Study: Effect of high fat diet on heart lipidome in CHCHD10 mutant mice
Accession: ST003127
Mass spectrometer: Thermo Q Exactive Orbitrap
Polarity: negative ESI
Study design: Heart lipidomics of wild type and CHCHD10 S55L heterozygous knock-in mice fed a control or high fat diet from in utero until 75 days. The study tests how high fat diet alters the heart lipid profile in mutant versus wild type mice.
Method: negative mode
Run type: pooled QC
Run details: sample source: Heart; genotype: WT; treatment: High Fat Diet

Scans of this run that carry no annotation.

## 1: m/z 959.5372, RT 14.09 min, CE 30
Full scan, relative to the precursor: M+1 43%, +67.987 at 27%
61.9880; 100.0% / 66.8804; 6.1% / 128.9592; 7.8% /
129.9757; 44.9% / 150.8560; 7.9% / 256.2228; 7.8% /
736.0577; 8.6%

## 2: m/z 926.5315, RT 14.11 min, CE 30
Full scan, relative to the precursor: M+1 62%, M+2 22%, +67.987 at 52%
78.9589; 40.1% / 96.9601; 45.5% / 96.9695; 100.0% /
505.5495; 7.5% / 535.5052; 6.9% / 537.8116; 6.5% /
766.7108; 7.2%

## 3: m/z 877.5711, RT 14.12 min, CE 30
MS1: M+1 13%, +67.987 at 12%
59.0134; 11.8% / 91.0218; 62.9% / 149.0093; 16.0% /
156.8694; 10.5% / 165.0407; 23.7% / 192.2032; 10.2% /
202.7787; 10.3% / 219.8188; 10.7% / 223.0280; 100.0% /
279.2332; 60.3% / 280.2374; 91.2% / 281.2387; 47.3% /
283.2431; 18.1% / 327.2347; 15.1% / 328.2353; 51.3% /
329.2374; 14.1% / 404.3902; 10.5% / 817.5401; 52.1%

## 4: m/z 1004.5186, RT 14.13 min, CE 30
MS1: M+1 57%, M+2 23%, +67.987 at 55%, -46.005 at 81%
54.9466; 5.3% / 115.8830; 4.6% / 121.0562; 4.5% /
146.9606; 53.4% / 174.9560; 100.0% / 179.1872; 4.7% /
249.7916; 4.8% / 347.0056; 5.2% / 387.3783; 7.1% /
542.0717; 5.3% / 905.4586; 5.6% / 966.7550; 5.9%

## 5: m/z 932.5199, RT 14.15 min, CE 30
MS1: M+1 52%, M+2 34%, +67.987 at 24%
96.9993; 8.0% / 102.9568; 100.0% / 290.2250; 11.6% /
371.7086; 9.1% / 507.0963; 9.8%

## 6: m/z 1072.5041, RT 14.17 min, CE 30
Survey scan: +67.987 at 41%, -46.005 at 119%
55.0355; 5.9% / 83.0093; 5.7% / 174.9563; 100.0% /
212.2346; 7.0% / 227.1643; 6.7% / 428.0974; 6.9% /
681.9153; 7.4% / 723.7842; 8.6% / 875.8535; 8.4%

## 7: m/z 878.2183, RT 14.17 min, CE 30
78.9588; 26.7% / 91.0220; 53.7% / 165.0407; 15.9% /
168.0430; 16.3% / 223.0285; 86.6% / 224.0296; 15.1% /
279.2337; 60.3% / 280.2365; 100.0% / 281.2393; 76.3% /
282.2419; 18.1% / 283.2425; 24.0% / 284.2479; 19.1% /
324.3792; 14.2% / 327.2323; 45.8% / 328.2368; 61.7% /
329.2400; 27.0% / 816.5441; 17.8% / 817.5436; 72.4%

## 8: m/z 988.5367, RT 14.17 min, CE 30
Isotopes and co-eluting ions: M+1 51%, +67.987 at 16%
109.0291; 14.0% / 111.9777; 14.4% / 115.9207; 100.0% /
130.9838; 34.6% / 145.0037; 13.8% / 158.9770; 73.2% /
323.2237; 14.5% / 628.0782; 14.9%

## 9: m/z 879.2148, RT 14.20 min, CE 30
91.0221; 39.2% / 158.8728; 25.1% / 223.0286; 100.0% /
280.2392; 27.9% / 328.2336; 27.2% / 501.2332; 28.8%

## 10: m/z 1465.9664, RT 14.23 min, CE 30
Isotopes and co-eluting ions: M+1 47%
114.9167; 76.2% / 243.1789; 83.3% / 262.1903; 83.8% /
614.1066; 98.0% / 677.2744; 100.0%

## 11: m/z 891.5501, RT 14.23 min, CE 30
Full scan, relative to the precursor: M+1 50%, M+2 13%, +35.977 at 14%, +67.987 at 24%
61.9880; 100.0%

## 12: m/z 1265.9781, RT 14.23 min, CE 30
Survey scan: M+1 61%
58.0172; 70.8% / 66.0219; 79.9% / 182.0040; 97.9% /
198.0166; 94.0% / 334.6903; 85.4% / 415.0205; 94.7% /
1086.4580; 100.0%

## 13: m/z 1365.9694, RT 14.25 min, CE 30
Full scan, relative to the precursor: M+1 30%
52.9644; 54.2% / 227.9298; 68.4% / 267.7292; 79.1% /
333.8397; 84.7% / 365.9957; 82.9% / 820.4818; 70.2% /
940.1360; 77.7% / 1314.7422; 100.0% / 1354.7665; 80.5%

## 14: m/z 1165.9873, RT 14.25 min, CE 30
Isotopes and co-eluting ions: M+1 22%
192.2314; 70.9% / 219.7499; 70.3% / 303.0442; 82.3% /
405.3154; 80.6% / 424.1754; 100.0%

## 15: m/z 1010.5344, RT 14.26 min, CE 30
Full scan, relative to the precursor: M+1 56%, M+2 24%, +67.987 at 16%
112.9857; 100.0% / 180.9728; 5.2% / 286.2032; 4.6% /
488.1060; 5.2% / 629.0853; 4.5% / 909.4995; 5.0%

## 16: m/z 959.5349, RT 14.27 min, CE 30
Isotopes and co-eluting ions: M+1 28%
61.9880; 100.0% / 128.9596; 13.0% / 129.9759; 48.7% /
158.2002; 6.8% / 243.1717; 5.4% / 304.3761; 6.5%

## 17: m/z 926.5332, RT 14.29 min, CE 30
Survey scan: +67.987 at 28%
78.9591; 41.3% / 96.9602; 33.0% / 96.9695; 100.0% /
110.8465; 4.5% / 137.1382; 4.9% / 255.2324; 4.8% /
271.8371; 5.4% / 322.1061; 4.7% / 595.9073; 5.6% /
596.2523; 5.5% / 658.2491; 5.0% / 858.5184; 5.5% /
886.9391; 5.2%

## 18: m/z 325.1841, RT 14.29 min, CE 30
65.0353; 2.5% / 119.9632; 2.8% / 143.0336; 2.4% /
159.9362; 2.6% / 183.0123; 9.4% / 242.1592; 2.7% /
325.1840; 100.0%

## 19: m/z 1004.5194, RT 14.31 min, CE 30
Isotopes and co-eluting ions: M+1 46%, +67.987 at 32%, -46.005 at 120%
69.0117; 4.0% / 70.8895; 4.7% / 137.8376; 4.7% /
146.9614; 50.8% / 174.9560; 100.0% / 193.1792; 4.6% /
268.0710; 4.7% / 331.8114; 4.7% / 577.1171; 5.0% /
858.3369; 5.5% / 934.4459; 6.8%

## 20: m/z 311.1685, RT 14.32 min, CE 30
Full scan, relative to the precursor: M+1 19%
57.0550; 1.7% / 75.1095; 1.9% / 166.8500; 2.1% /
174.9558; 3.3% / 183.0123; 3.5% / 311.1688; 100.0%

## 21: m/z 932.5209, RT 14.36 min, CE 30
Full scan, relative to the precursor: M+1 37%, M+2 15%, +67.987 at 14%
69.9200; 9.7% / 102.9568; 100.0% / 196.1688; 14.9% /
244.1716; 11.5% / 316.8229; 10.8% / 373.2362; 10.6% /
374.7908; 11.4% / 410.1865; 10.0% / 415.3975; 11.2% /
509.4320; 11.5% / 704.0163; 12.4%

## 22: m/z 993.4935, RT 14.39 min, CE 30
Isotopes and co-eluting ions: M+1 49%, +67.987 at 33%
78.9590; 62.4% / 87.2494; 55.1% / 91.8072; 84.5% /
93.1334; 59.1% / 119.6903; 60.0% / 126.6167; 58.6% /
255.2337; 100.0% / 256.5678; 66.2% / 857.5130; 89.8%

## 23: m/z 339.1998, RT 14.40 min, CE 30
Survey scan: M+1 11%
67.9675; 2.0% / 100.8520; 2.3% / 102.8946; 2.0% /
183.0124; 4.8% / 267.8569; 2.4% / 339.1997; 100.0%

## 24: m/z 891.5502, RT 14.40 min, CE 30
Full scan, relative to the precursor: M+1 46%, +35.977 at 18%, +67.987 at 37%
61.9881; 100.0%

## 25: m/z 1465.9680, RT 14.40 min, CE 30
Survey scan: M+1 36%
53.9726; 63.6% / 491.3966; 86.3% / 531.5076; 81.9% /
1277.6498; 100.0%

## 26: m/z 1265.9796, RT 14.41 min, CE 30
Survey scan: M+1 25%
72.8814; 71.6% / 170.9976; 82.8% / 209.9194; 85.6% /
569.6549; 83.7% / 707.3459; 100.0% / 730.6904; 87.3%

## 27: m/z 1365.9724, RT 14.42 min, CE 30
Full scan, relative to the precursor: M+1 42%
326.2394; 100.0% / 328.4042; 91.8% / 440.3352; 87.8% /
657.3488; 90.0% / 730.3047; 92.1%

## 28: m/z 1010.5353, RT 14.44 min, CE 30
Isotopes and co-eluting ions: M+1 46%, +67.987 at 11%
50.9997; 5.5% / 101.0369; 6.4% / 112.9856; 100.0% /
758.3433; 9.2% / 1002.2584; 9.9%

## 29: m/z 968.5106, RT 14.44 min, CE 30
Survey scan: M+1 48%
53.0221; 37.7% / 73.8964; 53.5% / 78.9589; 58.1% /
84.0170; 50.0% / 102.9549; 44.4% / 241.0128; 100.0% /
254.9344; 51.4% / 281.2480; 79.6% / 466.4345; 57.9% /
643.5703; 57.5% / 883.5355; 92.9%

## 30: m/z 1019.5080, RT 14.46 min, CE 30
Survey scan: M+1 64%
59.9113; 20.9% / 83.8736; 21.1% / 143.1788; 23.3% /
168.9995; 26.6% / 179.0535; 20.3% / 241.0130; 30.5% /
281.2488; 100.0% / 303.2334; 44.7% / 416.0328; 25.0% /
773.0762; 26.5%
